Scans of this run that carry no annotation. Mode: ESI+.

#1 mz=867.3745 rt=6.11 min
109.0295:91 169.0339:66 217.0709:76 229.0615:91 242.0852:66 289.0384:66 336.9636:66 437.1934:125 438.1963:69 453.1184:160 453.1656:999 454.1743:395 455.1594:81 455.2008:81

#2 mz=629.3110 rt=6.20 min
93.0724:62 135.1172:393 153.1259:999 154.1302:98 163.0378:628 164.0404:74 165.0420:57 203.0687:59 297.1499:431 315.1611:183 316.1610:77 318.2401:65 337.1418:63 629.3094:193

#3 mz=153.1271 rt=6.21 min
93.0706:54 109.0965:62 116.9296:49 124.0167:36 131.9767:78 135.0874:54 135.1181:246 153.1257:999

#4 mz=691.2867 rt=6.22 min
163.0591:68 224.0091:114 225.0156:214 226.0172:47 243.2055:72 261.2215:227 335.2593:51 337.1407:55 353.2667:481 354.2753:81 361.1983:48 377.1344:999 378.1403:311 379.1396:52

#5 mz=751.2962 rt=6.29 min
93.0711:139 153.1267:375 200.0690:130 271.0979:132 293.0640:740 294.0629:178 337.1410:189 371.0717:145 386.1056:136 401.1231:999 402.1225:277 419.1313:418 420.1374:180 537.1721:216

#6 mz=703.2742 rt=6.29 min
135.1148:127 165.0505:109 211.0647:247 295.1379:89 301.0995:84 341.0698:114 371.1116:999 372.1187:287 373.0583:117 389.1248:328 421.1725:135 497.1825:125 700.3448:145 701.3585:109

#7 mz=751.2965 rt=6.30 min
95.0861:96 135.1176:133 153.1264:165 207.0310:157 293.0657:649 295.0730:98 299.0934:121 311.0758:269 389.0830:133 401.1223:999 419.1324:422 420.1352:131 519.1465:98 537.1746:183

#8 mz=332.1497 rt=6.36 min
82.9478:143 105.0320:106 107.0844:74 109.0980:69 135.1133:106 140.1483:72 141.0324:87 149.0581:999 153.1281:178 163.0432:135 298.9999:82 315.1385:85 317.3224:72 328.8535:80

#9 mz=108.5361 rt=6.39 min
86.0085:338 86.9998:999 96.0080:500

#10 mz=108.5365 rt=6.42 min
87.0023:166 90.9457:126 96.0109:999 98.0142:205 99.9472:108

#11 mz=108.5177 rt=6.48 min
77.9930:261 87.0053:835 96.0106:999

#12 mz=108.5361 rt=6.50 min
82.0001:377 95.0107:173 95.0328:285 96.0088:999 98.0132:550 105.0139:326

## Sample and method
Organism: Citrus sinensis
Mass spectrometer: maXis 4G
Preparation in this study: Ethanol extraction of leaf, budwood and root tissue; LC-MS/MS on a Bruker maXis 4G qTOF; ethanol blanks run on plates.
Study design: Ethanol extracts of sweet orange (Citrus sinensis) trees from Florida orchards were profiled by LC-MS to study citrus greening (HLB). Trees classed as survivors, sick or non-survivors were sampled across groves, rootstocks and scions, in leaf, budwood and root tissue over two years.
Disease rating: 1
Health: Non-Survivor
Extract: ethanol
Genotype: rootstock 897 (Cleo x Flying Dragon Trifoliate)
Setting: orchard grove
Material: Budwood
Strain: Ruby Red scion
Study: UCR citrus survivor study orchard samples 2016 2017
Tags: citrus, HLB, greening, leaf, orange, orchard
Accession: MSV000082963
